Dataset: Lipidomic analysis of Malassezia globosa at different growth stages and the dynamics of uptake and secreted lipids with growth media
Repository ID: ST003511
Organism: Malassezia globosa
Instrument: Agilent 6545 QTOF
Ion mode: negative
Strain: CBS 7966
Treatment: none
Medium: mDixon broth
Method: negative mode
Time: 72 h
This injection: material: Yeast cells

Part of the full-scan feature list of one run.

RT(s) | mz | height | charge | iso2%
997 | 255.234 | 9.4e2 | - | -
998 | 170.833 | 1.5e3 | - | -
999 | 726.505 | 1.6e3 | - | -
999 | 462.313 | 1.0e3 | - | -
1000 | 1025.162 | 1.2e3 | - | -
1000 | 443.321 | 9.3e2 | - | -
1000 | 1116.214 | 9.8e2 | 1 | -
1001 | 1359.310 | 2.0e3 | 1 | -
1001 | 1239.280 | 1.1e3 | 1 | 63
1001 | 529.322 | 1.1e3 | - | -
1001 | 315.077 | 1.7e3 | 1 | -
1001 | 1264.301 | 1.0e3 | - | -
1001 | 1387.318 | 1.4e3 | 1 | 53
1001 | 1265.302 | 1.4e3 | 1 | 69
1001 | 1229.301 | 1.4e3 | 1 | 44
1001 | 1342.316 | 1.4e3 | - | -
1001 | 247.024 | 1.3e3 | - | -
1001 | 1358.311 | 1.2e3 | - | -
1001 | 167.038 | 1.2e3 | - | -
1001 | 189.022 | 1.1e3 | - | -
1001 | 1375.306 | 9.9e2 | 1 | -
1001 | 1329.299 | 9.7e2 | 1 | -
1002 | 149.009 | 2.3e3 | - | -
1002 | 1343.315 | 2.2e3 | 1 | 107
1002 | 1247.310 | 1.7e3 | 1 | 108
1002 | 297.048 | 1.6e3 | - | -
1002 | 166.041 | 1.3e3 | - | -
1002 | 1227.302 | 9.9e2 | 1 | -
1002 | 1287.306 | 9.2e2 | 1 | -
1002 | 1289.303 | 1.7e3 | 1 | 82
1002 | 1266.140 | 1.5e3 | - | -
1002 | 1348.308 | 1.3e3 | - | -
1002 | 1335.304 | 1.3e3 | - | -
1002 | 1272.310 | 1.1e3 | - | -
1002 | 225.026 | 9.8e2 | - | -
1002 | 224.030 | 1.5e3 | - | -
1002 | 1292.303 | 1.2e3 | - | -
1004 | 173.010 | 1.3e3 | - | -
1004 | 1197.237 | 1.1e3 | - | -
1004 | 246.065 | 1.0e3 | - | -
1004 | 1267.138 | 9.3e2 | - | -
1005 | 148.008 | 1.3e3 | - | -
1005 | 460.333 | 9.6e2 | - | -
1006 | 1265.141 | 1.5e3 | - | -
1006 | 177.001 | 1.1e3 | - | -
1006 | 1027.160 | 9.8e2 | - | -
1007 | 105.017 | 1.3e3 | - | -
1007 | 206.015 | 1.1e3 | - | -
1007 | 1025.163 | 9.3e2 | - | -
1007 | 1263.141 | 1.4e3 | 1 | -
1007 | 415.323 | 1.6e3 | - | -
1009 | 875.146 | 1.0e3 | 1 | -
1010 | 118.997 | 1.1e3 | - | -
1010 | 192.015 | 9.5e2 | - | -
1011 | 248.024 | 9.5e2 | - | -
1011 | 1215.286 | 1.7e3 | 1 | 72
1011 | 965.196 | 1.0e3 | - | -
1011 | 1162.296 | 9.4e2 | - | -
1012 | 1254.298 | 1.8e3 | - | -
1012 | 1276.289 | 9.3e2 | - | -
1012 | 168.836 | 9.2e2 | - | -
1012 | 1200.290 | 2.1e3 | - | -
1012 | 1242.293 | 1.6e3 | 1 | 80
1012 | 1156.297 | 1.5e3 | - | -
1012 | 1218.290 | 1.5e3 | 1 | 62
1012 | 1298.302 | 1.0e3 | 1 | -
1012 | 1271.295 | 2.2e3 | 1 | 87
1012 | 1213.288 | 1.7e3 | 1 | -
1012 | 1169.279 | 1.2e3 | 1 | 67
1012 | 1241.291 | 1.2e3 | - | -
1012 | 1285.300 | 1.1e3 | - | -
1012 | 1185.291 | 1.1e3 | 1 | 85
1013 | 1199.286 | 1.3e3 | - | -
1013 | 1174.286 | 1.3e3 | 1 | 92
1013 | 1269.298 | 1.2e3 | 1 | -
1013 | 102.005 | 9.2e2 | - | -
1013 | 1299.293 | 1.3e3 | 1 | 82
1013 | 1204.176 | 1.4e3 | - | -
1013 | 1225.292 | 1.2e3 | - | -
1013 | 503.322 | 1.0e3 | - | -
1013 | 159.023 | 9.3e2 | - | -
1014 | 297.048 | 1.2e3 | - | -
1015 | 1205.174 | 1.2e3 | 1 | 50
1015 | 207.010 | 1.3e3 | - | -
1015 | 145.049 | 1.2e3 | - | -
1015 | 1203.176 | 9.9e2 | - | -
1016 | 1200.239 | 1.3e3 | 1 | 37
1016 | 1197.238 | 1.8e3 | 1 | 93
1016 | 219.050 | 1.6e3 | - | -
1017 | 182.989 | 1.2e3 | - | -
1017 | 429.304 | 1.5e3 | - | -
1017 | 219.029 | 1.4e3 | - | -
1018 | 112.007 | 1.3e3 | - | -
1018 | 335.013 | 1.3e3 | - | -
1018 | 173.010 | 9.9e2 | - | -
1018 | 255.234 | 1.1e3 | - | -
1018 | 134.865 | 1.6e3 | - | -
1019 | 162.007 | 1.0e3 | - | -
1019 | 1055.047 | 1.5e3 | - | -
1020 | 1056.047 | 2.0e3 | 1 | 57
